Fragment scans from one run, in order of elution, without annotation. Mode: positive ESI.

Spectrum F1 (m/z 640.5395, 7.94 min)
strong (>30%): 640.534
medium (5-30%): 221.137 595.473 596.480 133.086 177.111 134.089 311.304
weak (<5%): 313.307 111.116 265.161 131.070 233.173 314.316 357.335 141.112 225.256 358.336 544.407 269.281 371.229 380.299 117.093 141.166 559.407 422.238 405.346 545.469

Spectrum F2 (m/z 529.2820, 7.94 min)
strong (>30%): 529.277
medium (5-30%): 311.292 215.161 450.409 157.122 142.937 312.296 426.326 467.345
weak (<5%): 291.214 182.211 449.311 233.171 234.184 523.865 123.037 185.134 241.129 107.088 195.148 450.340 117.089 142.095 251.167 382.723 405.347 178.112 240.158

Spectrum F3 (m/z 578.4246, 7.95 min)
strong (>30%): 575.438 311.291
medium (5-30%): 576.432 312.300 574.441 570.401 199.131 568.877 569.903 572.392 575.352 133.084 570.909 576.337 299.241 389.265 508.287 103.039 333.147 109.103 185.115 464.362 471.804 573.410 245.148 575.054 450.402 573.884

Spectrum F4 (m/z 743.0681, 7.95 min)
strong (>30%): 743.062 231.193 173.153
medium (5-30%): 298.740 115.111 233.174 270.221 301.219 299.238 117.090 269.719 289.232 327.759 175.130 291.214 356.779 328.258 357.280 272.199 414.823 174.155 250.211 272.700 241.199 347.276 365.789
weak (<5%): 336.766 406.318

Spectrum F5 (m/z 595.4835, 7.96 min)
strong (>30%): 595.478 177.111 133.085 551.452 371.225 313.308 357.332
medium (5-30%): 221.137 372.227 327.199 225.258 161.116 117.089 515.387 283.174 314.312 311.293 312.298 97.100 309.190 427.341 175.095 167.178 169.194 265.164 141.159 111.115 283.260

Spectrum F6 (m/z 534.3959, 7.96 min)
strong (>30%): 311.293 534.391 312.295
medium (5-30%): 525.878 526.380 531.896 531.415 528.357 526.884 233.176 133.085 157.122 528.861 215.163 177.114 532.402 293.707
weak (<5%): 529.362 527.390 235.157 527.877 389.290 175.133 531.368 532.278 331.205 523.874 313.305

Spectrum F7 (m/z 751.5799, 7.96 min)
strong (>30%): 751.572
medium (5-30%): 173.152 117.090 115.112
weak (<5%): 231.194 233.175 743.056 743.560 175.131 429.278 745.540 232.195 749.405 289.234 744.054 174.155 311.298 371.239 603.405 749.537 370.259 485.339 369.259

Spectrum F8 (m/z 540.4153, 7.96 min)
strong (>30%): 311.294 537.373 532.397 531.897 534.371 312.295 157.120
medium (5-30%): 461.277 537.873 536.873 233.174 532.902 529.359 534.874 528.861 215.164 528.351 411.276 115.073 206.134 348.769 235.164 331.254 533.401 529.863 117.092

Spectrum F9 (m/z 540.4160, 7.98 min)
strong (>30%): 540.412 531.897 537.372 532.399 536.867 157.122 311.294 534.374
medium (5-30%): 532.903 537.873 319.739 528.852 538.462 534.865 264.180 461.279 312.295 538.367 406.816 538.426 262.201 417.255 529.358 215.160 533.407 117.089

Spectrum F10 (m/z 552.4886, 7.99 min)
strong (>30%): 552.482
medium (5-30%): 507.424 508.429 133.085 327.199
weak (<5%): 471.363 283.174 177.112 313.306 472.365 311.291 357.337 284.179 226.259 221.138 463.395 233.177 139.147 178.117 509.434 117.090 125.130 525.438 428.352 401.360 427.333 312.296 527.448

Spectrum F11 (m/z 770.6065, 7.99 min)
strong (>30%): 753.575 768.061 754.576 221.138
medium (5-30%): 173.151 309.187 115.116 207.136 516.320 298.922 427.397 236.916 277.947 768.555 254.093 340.059 123.116 179.100 232.190 257.250 295.310 302.207 405.366 407.334 493.184 769.072 109.098 233.168

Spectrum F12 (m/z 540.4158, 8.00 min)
strong (>30%): 531.896 540.414 532.399 157.122 534.870 311.293
medium (5-30%): 115.076 538.474 299.724 532.895 233.171 535.370 389.277 234.182 534.373 158.122 273.206 537.380 155.064 331.245 290.721 538.379 378.286 199.129 251.011 529.367 175.133 483.361

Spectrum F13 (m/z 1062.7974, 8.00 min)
strong (>30%): 1062.787
medium (5-30%): 157.123 115.076 233.179
weak (<5%): 215.162 175.125 531.364 573.296 455.176 273.209 433.303 529.267 993.635 121.106 607.368 135.099 293.131 311.303 340.771 103.037 328.039 411.223 508.292 915.011 1060.632 488.273 542.387 585.240

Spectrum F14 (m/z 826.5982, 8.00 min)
strong (>30%): 311.294 826.589
medium (5-30%): 312.296 809.559 810.565 269.717 173.153 115.110 313.300 133.084
weak (<5%): 289.238 231.193 261.128 291.212 347.279 407.298 305.157 811.560 176.133 175.128 405.309 530.278 174.136 824.585 214.159 780.988 273.198 496.377

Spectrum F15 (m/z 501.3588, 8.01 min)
strong (>30%): 501.353
medium (5-30%): 405.355 406.358
weak (<5%): 311.293 498.357 133.096 499.287 499.363 173.153 195.121 196.121 312.295 363.329 144.977 199.146 423.383 215.126 241.198 203.124 209.112 251.041 185.134 220.027 257.245 273.198 312.320 102.068 162.905

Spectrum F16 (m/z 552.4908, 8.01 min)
strong (>30%): 471.364
medium (5-30%): 472.368 507.425 129.090 508.438 549.378
weak (<5%): 473.373 222.194 471.144 137.107 97.064 465.370 471.437 145.121 393.214 429.336 143.102 233.174 309.197 407.302 183.100 238.111 283.164 327.244 331.294 419.379 117.090 119.047

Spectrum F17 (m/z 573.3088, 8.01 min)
strong (>30%): 573.305
medium (5-30%): 571.380 553.455 233.170
weak (<5%): 142.936 571.465 112.127 117.093 239.090 542.359 227.203 249.176 463.391 146.095 169.963 215.138 243.118 133.086 176.146 184.065 289.236 341.259 497.796 243.150 299.149 469.351 525.313 569.495

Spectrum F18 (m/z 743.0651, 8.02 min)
strong (>30%): 743.059 173.152
medium (5-30%): 231.195 115.110 117.089 269.719 298.740 233.174 327.760 289.235 243.177 414.826 272.197 291.215 270.221 356.782 347.279 174.157 501.884
weak (<5%): 301.214 234.179 740.564 337.263 443.846 214.154 290.236 386.307 465.349

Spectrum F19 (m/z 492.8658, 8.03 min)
strong (>30%): 492.861 484.348 173.153 482.372 481.869 484.849
medium (5-30%): 490.384 231.195 482.871 115.111 490.882 243.176 485.348 214.155 117.089 185.132 272.196 233.174 269.719 301.215 175.133 330.237 270.219 405.319 311.295 289.236 272.696 328.259

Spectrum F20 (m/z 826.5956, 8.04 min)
strong (>30%): 826.586 311.295 173.154
medium (5-30%): 809.563 397.326 231.193 269.721 233.172 115.113 810.567 292.212 291.209 312.293 811.568 117.087 109.103 175.128 298.737 547.274 101.100 367.277 407.294 434.281 712.547 635.081 239.121 283.265 465.353

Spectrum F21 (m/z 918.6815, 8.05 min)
strong (>30%): 311.293 918.672
medium (5-30%): 789.989 677.974 312.296 565.962 321.929 453.948 901.646 247.930 250.911 657.968
weak (<5%): 341.934 319.930 339.943 454.934 431.937 433.942 573.300 790.994 229.920 902.652 916.647 678.976 915.633 545.961 566.962 238.956

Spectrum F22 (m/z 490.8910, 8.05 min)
strong (>30%): 481.870 173.153 484.348 482.371 484.848
medium (5-30%): 214.153 482.874 115.111 231.194 243.175 269.718 490.884 272.196 117.090 485.350 301.216 298.740 175.132 233.174 289.236 270.220 185.133 174.155 483.374 327.760
weak (<5%): 347.278 330.237 328.264

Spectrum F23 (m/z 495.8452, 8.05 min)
strong (>30%): 492.860 495.841 493.362 484.348 484.849 173.153 214.154
medium (5-30%): 493.861 272.197 243.175 485.351 115.111 185.133 231.194 301.217 301.720 174.156 117.090 330.237 289.235 233.175 272.697
weak (<5%): 485.853 359.258 371.240 232.199 311.220

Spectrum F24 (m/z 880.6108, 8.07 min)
strong (>30%): 880.602
medium (5-30%): 311.291 877.657 876.649 595.332 312.296 834.604 833.595 878.581 877.074 227.198
weak (<5%): 573.312 596.333 313.303 426.974 877.553 355.317 266.161 878.682 175.060 177.110 269.239 392.366 871.552 179.108 436.296 501.314 848.557

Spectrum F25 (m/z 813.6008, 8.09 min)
strong (>30%): 311.293 312.296
medium (5-30%): 813.594 177.112 133.086 443.371 211.150 227.185 538.435 313.301 195.148 278.175 327.760 385.341 503.311 130.093 233.178 309.195 355.314 437.323 736.502
weak (<5%): 394.247 639.286 531.436 607.117 624.344 219.123 221.030

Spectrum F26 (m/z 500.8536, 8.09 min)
strong (>30%): 492.837 492.337 500.848 231.190 280.181 498.359 174.154
medium (5-30%): 115.112 485.382 481.234 423.189 203.163 247.051 495.913 249.064 173.151 453.531 222.140 271.128 466.356 201.114 251.160 307.109 365.141 495.879 338.722 375.746 497.875

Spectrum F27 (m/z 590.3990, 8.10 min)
strong (>30%): 510.435 493.407 511.439
medium (5-30%): 494.412 512.440 515.398 495.417 133.087
weak (<5%): 577.468 441.319 283.172 587.451 214.150 243.174 330.236 588.419 161.133 350.119 349.197 249.154 464.409 494.497 510.540 122.068 131.070 122.099 234.181 244.827

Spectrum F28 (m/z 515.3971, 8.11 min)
strong (>30%): 515.391 512.398
medium (5-30%): 513.346 513.400 232.120 177.093 177.123 231.120 215.100 233.112 258.178 457.362 379.718 477.347 125.056 231.199 296.205 389.260 161.002 285.192 303.199 425.295 500.304
weak (<5%): 239.194 511.379 297.212

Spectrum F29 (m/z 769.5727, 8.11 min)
strong (>30%): 311.294 769.566
medium (5-30%): 312.298 115.111 353.217 233.174 265.152 765.599 219.122 177.121 133.085 311.112 744.997 291.217 313.289 647.473 686.555 173.164 243.171 587.772 768.063 134.084 181.136 385.345 670.936 765.467 117.090 140.997

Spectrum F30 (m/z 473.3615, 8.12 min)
strong (>30%): 173.153 117.090 233.174 175.132 115.111 291.215
medium (5-30%): 349.257 231.194 407.298 174.152 234.177 176.135 115.074 350.259 203.164 367.266 232.186 465.338 425.307
weak (<5%): 292.219 116.114 204.153 118.094 309.223 231.156 173.115 166.124 137.107

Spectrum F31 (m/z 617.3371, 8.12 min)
strong (>30%): 617.330
medium (5-30%): 497.377 538.463 142.937 265.102
weak (<5%): 513.380 537.431 239.088 514.378 449.317 537.375 615.415 299.287 499.375 151.028 240.090 493.409 283.259 493.351 297.692 426.333 265.228 614.486 291.218 115.074 215.144 309.119 539.468

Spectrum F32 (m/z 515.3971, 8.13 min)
strong (>30%): 512.400 177.090 513.361 297.215 339.222 513.406 378.205 175.139 312.291 377.192 203.110
medium (5-30%): 311.238 211.095 123.040 386.235 429.291 307.249 243.152 271.201 272.209 356.262 366.763 483.365 498.399 173.156 188.124 269.173 329.196

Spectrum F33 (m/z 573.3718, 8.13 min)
strong (>30%): 493.409 494.414
medium (5-30%): 235.156 206.138 283.173 216.172 563.388 133.086 177.114 221.141 299.289 570.398 234.181 545.373 293.199 109.064 107.086 161.113 570.475 215.164 277.218 157.125 118.092 118.962 323.074 343.319 211.245 239.141

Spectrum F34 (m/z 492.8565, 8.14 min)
strong (>30%): 492.860 484.347 173.153 481.870 482.372 484.849 115.111
medium (5-30%): 243.175 231.194 301.216 490.381 214.155 482.871 269.717 485.351 490.885 272.197 233.173 117.090 490.443 175.131 289.237 241.198 301.720 298.740 185.134 270.220 330.236

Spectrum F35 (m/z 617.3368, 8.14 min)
strong (>30%): 617.330
medium (5-30%): 538.464 537.434 239.083 142.938 539.468 195.060
weak (<5%): 497.377 221.069 513.370 453.346 537.378 317.243 538.380 572.419 213.000 498.380 573.301 221.144 241.108 615.406 115.113 309.228 243.116 572.944 133.085 157.118 224.172

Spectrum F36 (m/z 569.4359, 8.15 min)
strong (>30%): 569.431 560.917 561.419 157.122
medium (5-30%): 493.409 563.391 563.895 233.172 215.161 115.110 487.339 203.163 551.439 561.919 566.755 562.930 567.080 562.418 564.392 175.134 311.291 371.237 552.462 272.193 467.818 133.085 235.161 561.075

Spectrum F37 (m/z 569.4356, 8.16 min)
strong (>30%): 569.430 560.919
medium (5-30%): 563.392 561.419 561.918 233.170 493.409 215.165 563.895 157.123 117.090 175.133 262.204 290.726 564.401 351.749 567.419 566.899 348.767 115.076 291.216 528.398 429.284
weak (<5%): 293.200 319.753 523.378 358.329 380.268

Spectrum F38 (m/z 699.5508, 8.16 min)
strong (>30%): 311.293
medium (5-30%): 699.543 603.443 681.514 312.297 682.516 604.445
weak (<5%): 418.789 443.367 683.522 619.432 313.299 133.086 244.171 177.113

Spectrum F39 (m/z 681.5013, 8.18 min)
strong (>30%): 603.443 681.493 598.487 604.444
medium (5-30%): 559.413 599.491 133.085 365.140 605.451 600.495 679.329
weak (<5%): 582.488 678.458 581.462 211.240 639.371 560.422 111.116 673.475 679.514 124.081 366.142 678.329 678.523 117.091 583.499 601.503 311.292

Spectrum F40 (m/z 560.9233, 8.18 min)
strong (>30%): 559.417 560.918
medium (5-30%): 157.121 235.161 115.075 175.129 233.176 117.089 290.722 511.334 264.179 273.206 322.219 204.156 262.201 429.282 291.221 320.748 558.408 309.221 178.128 215.161 216.165 194.152 159.145 214.157 224.204 253.199

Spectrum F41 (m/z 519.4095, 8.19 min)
strong (>30%): 510.892 519.404 511.391 513.367
medium (5-30%): 173.152 513.868 269.719 115.110 511.893 117.092 243.173 233.171 185.132 330.243 452.850 231.196 177.091 514.374 463.357 419.369 371.239 516.364 193.147 232.181 255.151 270.217 291.218 175.152

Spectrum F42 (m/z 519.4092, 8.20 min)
strong (>30%): 510.890 519.403 511.392
medium (5-30%): 173.152 513.367 269.718 511.895 231.195 117.091 243.172 272.198 513.870 174.158 115.111 270.228 512.405 405.315 512.894 503.400
weak (<5%): 233.172 514.375 369.254 175.132 298.741 327.754 301.214

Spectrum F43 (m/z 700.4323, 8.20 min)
strong (>30%): 603.443 604.447
medium (5-30%): 585.431 619.417 605.449
weak (<5%): 447.311 697.503 283.111 233.172 195.061 606.441 698.535 563.371 620.415 231.194 244.160 309.126 621.420 311.293 664.432

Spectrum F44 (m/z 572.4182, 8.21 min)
strong (>30%): 572.415 569.932
medium (5-30%): 569.428 570.432 563.388 561.416 560.917 157.121 561.921 215.165 206.136 229.141 563.890 349.258 531.374
weak (<5%): 173.154 233.177 530.870 520.857 115.078 270.709 305.718 545.377 117.090 181.091 350.272 444.830 133.087

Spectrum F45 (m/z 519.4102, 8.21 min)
strong (>30%): 510.891 519.404 511.392 173.153
medium (5-30%): 513.369 115.111 511.893 231.195 298.739 513.871 269.719 214.153 512.394 233.176 117.090 272.197 311.291 243.173 175.133 177.088 270.219 289.235 347.277
weak (<5%): 327.762 481.871 185.133 328.256 232.197

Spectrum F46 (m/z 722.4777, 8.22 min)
strong (>30%): 642.514 643.517
medium (5-30%): 626.519 647.468 625.485 644.516 627.524
weak (<5%): 177.114 598.491 719.472 227.201 628.518 719.325 719.532 443.845 155.129 322.224 328.187 628.548 181.155 253.054 642.429 224.240 265.167 331.212 643.425 253.115 653.333

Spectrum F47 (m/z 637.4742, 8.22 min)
strong (>30%): 637.467 559.416
medium (5-30%): 560.417 133.084 554.460 555.459 628.953 629.457
weak (<5%): 177.111 635.426 183.216 556.467 631.927 221.137 117.090 311.297 215.130 377.208 102.067 466.361 595.393 231.134 157.089 127.146 199.120 634.487 626.448 161.118

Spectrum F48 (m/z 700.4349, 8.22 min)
strong (>30%): 603.443 604.447
medium (5-30%): 585.432 605.448
weak (<5%): 142.937 619.419 283.112 311.296 541.395 270.225 620.420 505.335 251.179 405.294 186.123 233.175 291.214 621.423 309.123 679.457

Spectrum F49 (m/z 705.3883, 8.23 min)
strong (>30%): 705.383
medium (5-30%): 585.433 586.436
weak (<5%): 239.086 604.444 625.485 283.107 541.406 587.433 621.418 287.147 142.938 309.128 605.451 601.430 453.354 626.495 177.113 603.442 221.077 278.258 243.119 366.135 409.326 449.326 541.443 703.493 214.113

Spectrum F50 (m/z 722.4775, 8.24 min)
strong (>30%): 642.515 643.519
medium (5-30%): 647.471 626.506 644.526 625.489 227.198 627.522 133.086 645.522
weak (<5%): 598.494 585.429 199.171 451.278 296.182 174.141 175.131 629.512 117.088 711.494 125.096 160.111 198.131 221.143 265.173 307.169 321.126 351.195

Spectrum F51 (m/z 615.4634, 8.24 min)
strong (>30%): 615.454
medium (5-30%): 606.942 133.085 607.442 613.399
weak (<5%): 609.421 607.951 613.468 480.812 131.107 333.192 306.233 612.496 608.947 102.066 146.096 377.213 613.903 317.709 164.100 532.400 605.947 373.103 481.256 295.689 355.804 124.077 409.319

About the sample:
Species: Homo sapiens
Instrument: maXis
Run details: material: skin swab
Dataset: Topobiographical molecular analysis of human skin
